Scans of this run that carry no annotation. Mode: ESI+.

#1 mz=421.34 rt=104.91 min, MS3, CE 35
(173.393,0.235)
(277.254,1.000)
(295.320,0.413)

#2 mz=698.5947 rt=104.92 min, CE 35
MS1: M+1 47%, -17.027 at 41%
(383.334,0.113)
(384.362,0.179)
(397.336,0.272)
(398.405,0.282)
(409.369,0.177)
(410.435,0.245)
(423.422,0.141)
(424.409,0.275)
(425.466,0.094)
(551.480,0.068)
(592.450,1.000)
(593.561,0.189)
(680.300,0.750)
(681.399,0.154)

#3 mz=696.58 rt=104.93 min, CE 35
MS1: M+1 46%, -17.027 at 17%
(383.379,0.232)
(397.458,0.324)
(409.462,0.289)
(423.399,0.362)
(563.458,0.072)
(591.578,1.000)
(678.803,0.123)
(679.425,0.281)

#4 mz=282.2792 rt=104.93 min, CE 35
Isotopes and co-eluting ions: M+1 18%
(163.140,0.059)
(177.145,0.048)
(247.291,0.715)
(265.214,1.000)

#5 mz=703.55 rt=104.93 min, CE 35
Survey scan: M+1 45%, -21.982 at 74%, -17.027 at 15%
(293.218,0.169)
(295.265,0.091)
(319.382,0.173)
(321.294,0.194)
(411.445,0.093)
(421.472,0.287)
(445.512,0.113)
(446.402,0.128)
(447.354,0.158)
(475.279,0.180)
(586.707,0.095)
(587.648,0.373)
(614.623,0.749)
(615.581,1.000)

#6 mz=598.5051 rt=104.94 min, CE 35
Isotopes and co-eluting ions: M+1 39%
(299.230,0.718)
(325.315,0.044)
(327.383,0.063)
(353.409,0.075)
(355.354,0.069)
(381.302,0.089)
(409.429,0.342)
(411.392,0.043)
(465.432,0.081)
(493.457,1.000)
(579.750,0.082)
(581.438,0.230)

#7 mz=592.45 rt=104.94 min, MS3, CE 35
(226.232,0.560)
(235.286,1.000)
(239.307,0.268)
(253.126,0.250)
(254.252,0.946)
(262.330,0.670)
(265.562,0.304)
(266.257,0.247)
(279.344,0.299)
(280.334,0.629)
(281.414,0.340)
(309.482,0.740)
(353.375,0.195)
(402.059,0.341)

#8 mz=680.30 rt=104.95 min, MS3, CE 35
(198.298,0.120)
(293.701,0.063)
(350.169,0.200)
(383.063,0.514)
(384.443,0.261)
(410.486,0.239)
(424.367,0.544)
(436.251,0.172)
(451.862,0.138)
(507.276,0.058)
(529.723,0.079)
(564.551,0.312)
(592.665,1.000)
(662.709,0.325)

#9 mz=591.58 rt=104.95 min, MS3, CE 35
(207.217,0.176)
(217.213,0.331)
(235.282,0.283)
(243.271,0.109)
(250.683,0.061)
(252.989,0.538)
(261.090,0.217)
(265.334,0.091)
(279.206,1.000)
(313.345,0.064)
(339.385,0.353)
(493.818,0.093)
(517.632,0.061)
(573.625,0.100)

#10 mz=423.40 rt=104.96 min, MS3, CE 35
(135.102,0.050)
(147.061,0.086)
(161.057,0.066)
(163.307,0.059)
(173.308,0.100)
(176.858,0.063)
(187.143,0.083)
(215.047,0.062)
(232.987,0.117)
(243.354,0.147)
(261.273,0.251)
(279.278,1.000)
(405.173,0.041)

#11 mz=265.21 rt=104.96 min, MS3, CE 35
(108.955,0.048)
(123.029,0.046)
(149.100,0.054)
(163.104,0.056)
(177.125,0.064)
(191.270,0.053)
(247.204,1.000)

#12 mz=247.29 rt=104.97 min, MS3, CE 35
(93.022,0.115)
(94.862,0.216)
(106.989,0.149)
(109.004,0.240)
(121.046,0.170)
(135.014,0.733)
(149.124,1.000)
(150.955,0.165)
(163.106,0.724)
(165.199,0.157)
(177.171,0.726)
(191.193,0.517)
(205.187,0.136)
(219.258,0.094)

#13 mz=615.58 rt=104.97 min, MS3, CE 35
(182.999,0.242)
(199.187,0.655)
(257.203,0.349)
(275.080,0.446)
(277.405,0.671)
(295.298,0.671)
(345.474,0.267)
(359.407,1.000)
(363.305,0.647)

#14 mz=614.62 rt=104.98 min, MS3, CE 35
(275.249,0.465)
(293.303,0.427)
(294.300,0.924)
(301.283,0.210)
(302.228,0.214)
(319.332,0.387)
(320.343,0.537)
(334.076,0.328)
(335.473,0.333)
(359.629,0.594)
(360.427,0.674)
(361.389,0.333)
(405.393,0.423)
(558.926,1.000)

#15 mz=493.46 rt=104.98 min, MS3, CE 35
(142.920,0.058)
(154.913,0.314)
(165.205,0.073)
(177.088,0.158)
(186.952,0.137)
(211.177,0.251)
(229.118,0.214)
(237.192,0.339)
(245.374,0.212)
(247.273,0.482)
(265.355,1.000)
(285.053,0.285)
(320.070,0.097)
(339.406,0.131)

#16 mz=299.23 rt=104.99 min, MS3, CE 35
(94.922,0.093)
(137.113,0.081)
(154.909,1.000)

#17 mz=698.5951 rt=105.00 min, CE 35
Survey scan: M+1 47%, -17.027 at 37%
(383.438,0.244)
(384.443,0.259)
(397.344,0.308)
(398.376,0.455)
(409.353,0.251)
(410.359,0.308)
(423.391,0.196)
(424.472,0.333)
(591.924,0.263)
(592.601,1.000)
(593.563,0.360)
(679.440,0.171)
(680.375,0.868)
(681.414,0.163)

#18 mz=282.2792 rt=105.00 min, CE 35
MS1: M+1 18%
(149.110,0.048)
(163.105,0.045)
(191.170,0.043)
(247.208,0.628)
(265.203,1.000)

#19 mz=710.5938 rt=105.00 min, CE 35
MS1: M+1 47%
(383.291,0.232)
(397.331,0.261)
(409.460,0.155)
(423.356,0.400)
(563.475,0.109)
(591.563,1.000)
(678.884,0.053)
(679.597,0.084)

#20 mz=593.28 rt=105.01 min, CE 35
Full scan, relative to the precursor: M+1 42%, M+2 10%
(533.358,1.000)
(534.384,0.269)

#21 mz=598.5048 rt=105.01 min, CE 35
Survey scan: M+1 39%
(299.303,0.955)
(325.393,0.060)
(327.255,0.072)
(353.346,0.065)
(355.419,0.095)
(409.340,0.409)
(465.494,0.102)
(493.436,1.000)
(579.649,0.095)
(581.415,0.216)

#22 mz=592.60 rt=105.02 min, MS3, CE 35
(208.062,0.291)
(235.133,0.463)
(236.130,1.000)
(244.500,0.361)
(253.210,0.719)
(254.157,0.599)
(260.895,0.495)
(261.617,0.490)
(279.297,0.425)
(280.520,0.352)
(301.121,0.348)
(335.672,0.299)
(339.603,0.436)
(500.377,0.359)

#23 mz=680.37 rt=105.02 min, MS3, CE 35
(346.004,0.093)
(383.426,0.101)
(384.561,0.215)
(398.402,0.089)
(423.403,0.778)
(424.398,0.200)
(451.155,0.098)
(452.370,0.048)
(563.539,0.178)
(564.360,0.247)
(591.612,0.463)
(592.454,1.000)
(595.167,0.156)

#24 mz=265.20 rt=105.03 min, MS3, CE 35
(94.987,0.040)
(135.031,0.065)
(149.017,0.048)
(151.104,0.041)
(163.181,0.067)
(177.209,0.066)
(191.090,0.045)
(247.279,1.000)

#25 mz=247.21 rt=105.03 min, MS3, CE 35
(81.027,0.164)
(95.029,0.150)
(107.105,0.117)
(121.011,0.294)
(122.895,0.254)
(135.024,0.711)
(137.067,0.134)
(149.066,0.657)
(151.156,0.178)
(163.159,1.000)
(165.147,0.111)
(177.122,0.783)
(191.222,0.790)
(205.187,0.287)

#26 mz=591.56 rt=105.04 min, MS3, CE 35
(174.918,0.170)
(217.306,0.207)
(223.386,0.194)
(233.123,0.210)
(235.209,0.833)
(243.350,0.321)
(253.113,0.816)
(261.314,1.000)
(279.371,0.733)
(281.288,0.172)
(339.321,0.269)
(449.635,0.122)
(479.392,0.194)
(499.500,0.326)

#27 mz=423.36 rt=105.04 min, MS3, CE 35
(161.162,0.098)
(163.194,0.060)
(165.244,0.083)
(173.183,0.137)
(179.138,0.065)
(181.191,0.063)
(183.206,0.092)
(184.690,0.071)
(217.305,0.067)
(243.345,0.179)
(261.283,0.323)
(279.197,1.000)
(297.153,0.439)
(317.320,0.056)

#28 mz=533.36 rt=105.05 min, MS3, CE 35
(433.354,0.192)
(434.308,0.056)
(460.466,0.381)
(461.392,1.000)
(462.409,0.267)
(474.353,0.045)
(476.401,0.230)
(477.410,0.246)
(478.469,0.046)
(488.444,0.064)
(489.469,0.097)
(504.392,0.112)
(505.410,0.091)

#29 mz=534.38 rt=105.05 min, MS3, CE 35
(434.407,0.174)
(461.401,0.317)
(462.434,1.000)
(475.411,0.052)
(477.385,0.258)
(478.359,0.171)
(489.502,0.046)
(490.557,0.057)
(505.507,0.135)
(506.542,0.042)

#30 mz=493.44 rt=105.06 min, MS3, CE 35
(154.971,0.724)
(164.716,0.113)
(177.176,0.457)
(205.621,0.076)
(219.447,0.141)
(229.305,0.216)
(245.180,0.209)
(247.334,0.558)
(265.262,1.000)
(265.871,0.201)
(285.357,0.345)
(307.370,0.304)
(321.349,0.202)
(419.491,0.277)

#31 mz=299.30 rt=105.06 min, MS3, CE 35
(90.828,0.047)
(95.013,0.163)
(137.010,0.127)
(155.066,1.000)

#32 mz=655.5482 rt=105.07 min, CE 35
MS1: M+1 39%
(234.773,0.243)
(351.831,0.211)
(381.246,0.589)
(402.206,0.115)
(468.379,0.328)
(485.120,0.442)
(511.426,0.556)
(530.557,0.232)
(637.424,1.000)

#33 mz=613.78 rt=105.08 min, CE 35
(270.508,0.709)
(489.495,0.806)
(506.497,1.000)
(595.821,0.385)

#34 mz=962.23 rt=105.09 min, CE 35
(913.696,1.000)

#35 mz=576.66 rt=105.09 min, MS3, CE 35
(264.634,0.193)
(324.445,1.000)
(475.238,0.231)
(492.516,0.472)
(560.768,0.589)

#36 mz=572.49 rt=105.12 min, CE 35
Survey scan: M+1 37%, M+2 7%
(271.207,0.062)
(299.206,0.596)
(327.337,0.160)
(355.385,0.164)
(383.363,0.410)
(439.441,0.149)
(467.541,1.000)

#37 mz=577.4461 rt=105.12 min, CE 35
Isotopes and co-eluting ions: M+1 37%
(293.270,0.050)
(299.204,0.178)
(321.291,0.469)
(349.295,0.105)
(377.340,0.084)
(383.402,0.214)
(405.384,0.319)
(461.509,0.138)
(467.481,0.709)
(489.476,1.000)

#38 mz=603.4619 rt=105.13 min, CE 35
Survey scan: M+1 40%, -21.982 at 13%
(299.296,0.133)
(321.262,0.344)
(349.040,0.047)
(409.466,0.053)
(431.318,0.268)
(487.517,0.211)
(493.522,0.605)
(515.510,1.000)

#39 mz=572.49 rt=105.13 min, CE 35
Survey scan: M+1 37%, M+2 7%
(299.192,0.851)
(300.258,0.230)
(327.275,0.171)
(355.319,0.123)
(356.332,0.047)
(383.402,0.328)
(384.353,0.179)
(411.377,0.041)
(412.469,0.086)
(440.524,0.097)
(467.482,1.000)
(468.492,0.649)

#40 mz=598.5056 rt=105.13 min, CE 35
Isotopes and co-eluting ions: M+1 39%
(299.215,1.000)
(300.238,0.473)
(327.368,0.071)
(354.283,0.099)
(355.077,0.069)
(397.220,0.070)
(409.499,0.383)
(410.200,0.160)
(465.433,0.175)
(493.435,0.590)
(494.516,0.977)
(555.490,0.140)
(569.186,0.095)
(581.417,0.233)

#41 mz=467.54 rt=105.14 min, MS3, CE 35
(138.420,0.613)
(155.122,1.000)
(220.853,0.284)
(238.928,0.785)
(458.530,0.576)

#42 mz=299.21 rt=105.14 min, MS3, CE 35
(155.077,1.000)
(172.803,0.354)
(228.064,0.422)

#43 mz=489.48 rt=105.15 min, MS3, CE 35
(433.406,1.000)

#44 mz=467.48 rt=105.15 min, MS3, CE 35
(154.899,0.884)
(211.469,0.315)
(238.891,1.000)
(239.606,0.251)
(265.223,0.321)

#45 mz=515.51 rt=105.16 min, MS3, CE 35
(288.190,1.000)

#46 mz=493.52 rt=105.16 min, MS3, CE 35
(215.334,0.197)
(263.163,0.339)
(265.261,1.000)
(419.800,0.225)

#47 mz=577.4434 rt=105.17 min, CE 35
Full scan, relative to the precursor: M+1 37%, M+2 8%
(293.196,0.042)
(321.220,0.391)
(349.361,0.139)
(383.468,0.219)
(405.260,0.350)
(411.449,0.072)
(433.354,0.184)
(439.355,0.135)
(467.491,0.693)
(489.499,1.000)
(495.366,0.043)

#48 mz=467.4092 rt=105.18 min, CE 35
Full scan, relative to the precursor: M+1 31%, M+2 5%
(137.058,0.180)
(151.108,0.118)
(154.972,0.956)
(165.127,0.180)
(183.102,0.284)
(211.035,0.315)
(220.959,0.362)
(239.226,1.000)
(285.059,0.083)
(295.275,0.124)
(313.306,0.159)
(402.000,0.095)
(425.869,0.229)
(449.316,0.114)

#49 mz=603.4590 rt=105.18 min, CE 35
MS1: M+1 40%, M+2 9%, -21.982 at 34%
(299.285,0.131)
(321.246,0.380)
(347.342,0.050)
(375.353,0.085)
(409.413,0.121)
(431.400,0.245)
(459.375,0.058)
(465.485,0.106)
(487.433,0.188)
(493.413,0.442)
(515.420,1.000)

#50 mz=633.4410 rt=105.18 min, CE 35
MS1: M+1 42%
(299.173,0.332)
(351.233,0.406)
(382.009,0.371)
(533.178,0.633)
(551.913,0.798)
(556.948,0.387)
(591.488,0.577)
(592.187,0.949)
(601.294,0.306)
(607.543,0.424)
(609.993,0.308)
(614.965,0.319)
(615.868,0.892)
(622.131,1.000)

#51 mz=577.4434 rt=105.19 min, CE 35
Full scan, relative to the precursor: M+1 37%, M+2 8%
(299.241,0.190)
(321.160,0.525)
(349.245,0.187)
(377.391,0.118)
(383.370,0.125)
(405.257,0.336)
(433.427,0.115)
(439.323,0.127)
(461.384,0.306)
(462.343,0.105)
(467.504,0.792)
(468.501,0.238)
(489.397,1.000)
(490.520,0.309)

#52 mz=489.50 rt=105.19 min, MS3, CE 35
(221.819,0.327)
(415.303,1.000)

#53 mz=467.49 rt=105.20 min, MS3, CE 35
(239.145,1.000)
(257.654,0.258)
(281.487,0.169)

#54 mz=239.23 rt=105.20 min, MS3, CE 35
(124.943,1.000)
(139.200,0.837)

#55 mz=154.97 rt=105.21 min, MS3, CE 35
(84.675,0.340)
(145.235,1.000)

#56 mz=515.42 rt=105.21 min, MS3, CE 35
(304.872,1.000)
(345.220,0.560)

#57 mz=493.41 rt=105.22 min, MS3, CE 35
(301.532,1.000)
(413.951,0.969)

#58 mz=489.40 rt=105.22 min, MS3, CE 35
(379.600,1.000)

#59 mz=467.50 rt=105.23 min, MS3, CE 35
(154.931,1.000)

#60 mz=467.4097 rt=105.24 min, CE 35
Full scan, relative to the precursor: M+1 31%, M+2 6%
(137.075,0.077)
(151.166,0.089)
(154.960,1.000)
(182.936,0.447)
(211.104,0.425)
(221.181,0.066)
(239.051,0.819)
(361.653,0.056)
(422.198,0.060)
(425.748,0.156)
(426.970,0.054)
(449.772,0.071)
(455.476,0.075)
(457.927,0.063)

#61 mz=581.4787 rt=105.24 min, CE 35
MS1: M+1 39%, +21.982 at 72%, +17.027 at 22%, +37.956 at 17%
(299.250,0.958)
(327.187,0.177)
(353.418,0.150)
(355.361,0.134)
(409.442,0.886)
(411.469,0.069)
(437.379,0.217)
(465.496,0.390)
(493.489,1.000)
(540.088,0.727)
(562.849,0.065)

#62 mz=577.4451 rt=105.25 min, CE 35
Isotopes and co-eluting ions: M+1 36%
(299.220,0.147)
(321.341,0.456)
(327.408,0.062)
(349.169,0.110)
(383.345,0.116)
(405.378,0.304)
(433.395,0.089)
(439.387,0.082)
(461.477,0.173)
(467.464,0.735)
(489.398,1.000)
(535.757,0.076)
(536.472,0.067)
(556.894,0.061)

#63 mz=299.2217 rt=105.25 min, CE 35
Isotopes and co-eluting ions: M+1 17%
(94.990,0.121)
(126.895,0.104)
(137.055,0.070)
(154.957,1.000)
(257.732,0.056)

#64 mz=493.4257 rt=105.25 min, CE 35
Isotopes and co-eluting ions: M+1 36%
(149.027,0.090)
(155.048,0.296)
(182.901,0.058)
(229.098,0.078)
(247.244,0.106)
(257.209,0.172)
(265.238,0.729)
(321.338,0.047)
(418.772,0.058)
(447.204,0.086)
(451.810,1.000)
(465.035,0.056)
(475.106,0.105)
(481.127,0.066)

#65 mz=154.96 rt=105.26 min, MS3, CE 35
(95.047,1.000)

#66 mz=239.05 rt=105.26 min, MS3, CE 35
(95.025,1.000)

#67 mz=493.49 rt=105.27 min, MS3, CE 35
(154.921,0.121)
(167.339,0.131)
(182.838,0.066)
(209.174,0.128)
(210.878,0.056)
(229.516,0.041)
(265.329,1.000)
(285.685,0.143)
(293.427,0.057)
(303.223,0.085)
(321.235,0.041)
(419.571,0.144)
(474.938,0.095)

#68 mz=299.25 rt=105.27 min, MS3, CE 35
(99.027,0.081)
(137.033,0.147)
(155.113,1.000)
(229.329,0.053)
(273.312,0.050)

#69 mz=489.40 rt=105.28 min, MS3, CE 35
(276.887,0.546)
(378.902,0.238)
(379.657,1.000)
(448.487,0.238)

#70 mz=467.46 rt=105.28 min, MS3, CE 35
(137.065,1.000)
(211.230,0.624)
(427.442,0.921)

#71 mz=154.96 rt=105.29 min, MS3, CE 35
(88.107,0.136)
(94.984,0.292)
(97.244,0.371)
(113.956,0.629)
(120.457,0.410)
(136.995,1.000)
(152.367,0.182)

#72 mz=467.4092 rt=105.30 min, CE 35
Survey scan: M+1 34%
(155.025,0.673)
(164.980,0.048)
(183.032,0.444)
(211.079,0.282)
(221.189,0.082)
(239.098,1.000)
(313.335,0.085)
(425.664,0.190)
(446.512,0.081)
(457.828,0.077)

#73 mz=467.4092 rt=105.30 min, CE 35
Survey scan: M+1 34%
(137.128,0.129)
(155.026,0.830)
(155.973,0.165)
(165.090,0.094)
(182.953,0.535)
(183.864,0.071)
(211.052,0.540)
(211.878,0.091)
(221.197,0.074)
(239.113,1.000)
(240.058,0.162)
(426.872,0.224)
(447.292,0.146)
(447.945,0.210)

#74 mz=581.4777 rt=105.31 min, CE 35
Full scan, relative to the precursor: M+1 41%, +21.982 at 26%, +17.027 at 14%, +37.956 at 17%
(299.288,0.818)
(327.326,0.098)
(353.292,0.056)
(355.254,0.122)
(381.442,0.116)
(383.344,0.055)
(409.350,1.000)
(411.323,0.054)
(437.437,0.207)
(465.453,0.214)
(493.525,0.838)
(540.064,0.372)
(560.444,0.048)

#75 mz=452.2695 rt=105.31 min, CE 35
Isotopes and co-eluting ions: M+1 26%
(261.947,0.083)
(318.257,0.074)
(361.834,0.419)
(389.789,0.157)
(405.888,0.274)
(406.957,0.340)
(410.976,1.000)
(411.829,0.126)
(415.658,0.081)
(431.377,0.186)
(433.390,0.331)
(434.358,0.214)
(436.862,0.160)
(440.111,0.098)

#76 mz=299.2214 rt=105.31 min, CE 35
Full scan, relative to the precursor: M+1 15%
(94.963,0.123)
(126.910,0.054)
(137.121,0.069)
(155.023,1.000)
(257.955,0.084)
(276.077,0.046)
(279.017,0.068)

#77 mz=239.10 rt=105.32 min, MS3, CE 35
(164.956,0.760)
(207.261,1.000)
(213.171,0.528)

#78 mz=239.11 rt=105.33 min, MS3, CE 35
(149.944,1.000)

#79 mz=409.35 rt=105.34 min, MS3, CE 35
(149.221,0.084)
(247.240,0.220)
(265.469,1.000)
(267.667,0.059)
(321.645,0.128)
(335.468,0.096)

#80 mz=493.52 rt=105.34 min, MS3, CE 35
(155.065,0.269)
(237.158,0.229)
(247.134,0.718)
(265.351,1.000)
(339.513,0.160)
(352.386,0.149)

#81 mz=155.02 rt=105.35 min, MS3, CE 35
(80.890,1.000)

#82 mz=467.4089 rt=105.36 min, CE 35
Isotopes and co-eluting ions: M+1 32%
(137.031,0.125)
(155.001,0.747)
(183.007,0.389)
(184.047,0.107)
(210.907,0.487)
(212.095,0.317)
(221.152,0.115)
(239.146,1.000)
(240.042,0.182)
(408.818,0.307)
(426.872,0.266)
(440.114,0.086)
(447.937,0.135)
(449.833,0.174)

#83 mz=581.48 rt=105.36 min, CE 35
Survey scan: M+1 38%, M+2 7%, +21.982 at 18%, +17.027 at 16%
(299.283,0.900)
(327.404,0.096)
(353.373,0.065)
(355.268,0.129)
(381.445,0.179)
(383.460,0.047)
(409.455,0.905)
(437.403,0.287)
(465.505,0.406)
(493.438,1.000)
(506.834,0.082)
(539.963,0.297)
(558.344,0.058)

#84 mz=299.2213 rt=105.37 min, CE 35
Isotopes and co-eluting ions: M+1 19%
(95.001,0.115)
(136.929,0.056)
(154.976,1.000)
(256.947,0.044)
(257.956,0.071)

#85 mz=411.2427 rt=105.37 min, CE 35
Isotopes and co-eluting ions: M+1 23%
(310.235,0.076)
(312.155,0.196)
(352.205,0.095)
(353.124,0.053)
(370.089,1.000)
(387.972,0.088)

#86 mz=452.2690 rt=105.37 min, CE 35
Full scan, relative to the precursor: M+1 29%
(333.993,0.109)
(361.876,1.000)
(362.867,0.105)
(377.771,0.122)
(389.799,0.112)
(394.358,0.304)
(405.873,0.697)
(406.908,0.691)
(407.958,0.123)
(411.042,0.906)
(423.810,0.337)
(424.651,0.098)
(436.996,0.211)
(441.321,0.123)

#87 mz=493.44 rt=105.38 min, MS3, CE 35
(211.072,0.818)
(265.310,1.000)

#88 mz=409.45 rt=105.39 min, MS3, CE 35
(120.879,0.104)
(137.054,0.108)
(145.190,0.064)
(148.929,0.068)
(163.147,0.072)
(165.283,0.055)
(179.126,0.087)
(191.090,0.049)
(247.202,0.279)
(265.388,1.000)
(279.342,0.073)
(285.338,0.095)
(321.333,0.052)
(353.119,0.078)

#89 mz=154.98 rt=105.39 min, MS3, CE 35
(81.038,0.361)
(84.868,0.344)
(95.078,1.000)
(96.820,0.497)

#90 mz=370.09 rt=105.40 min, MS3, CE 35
(310.256,0.385)
(312.187,1.000)
(354.965,0.231)

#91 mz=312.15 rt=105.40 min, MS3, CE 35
(183.852,0.185)
(195.947,0.071)
(210.040,0.426)
(212.157,0.130)
(214.014,0.133)
(224.009,0.117)
(225.882,0.313)
(227.673,0.143)
(253.958,0.067)
(256.021,0.194)
(268.210,0.165)
(270.182,0.095)
(282.127,0.150)
(296.203,1.000)

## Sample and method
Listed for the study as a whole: food metagenome, blank sample
Instrument: LTQ-FT (Thermo Fisher Scientific)
Run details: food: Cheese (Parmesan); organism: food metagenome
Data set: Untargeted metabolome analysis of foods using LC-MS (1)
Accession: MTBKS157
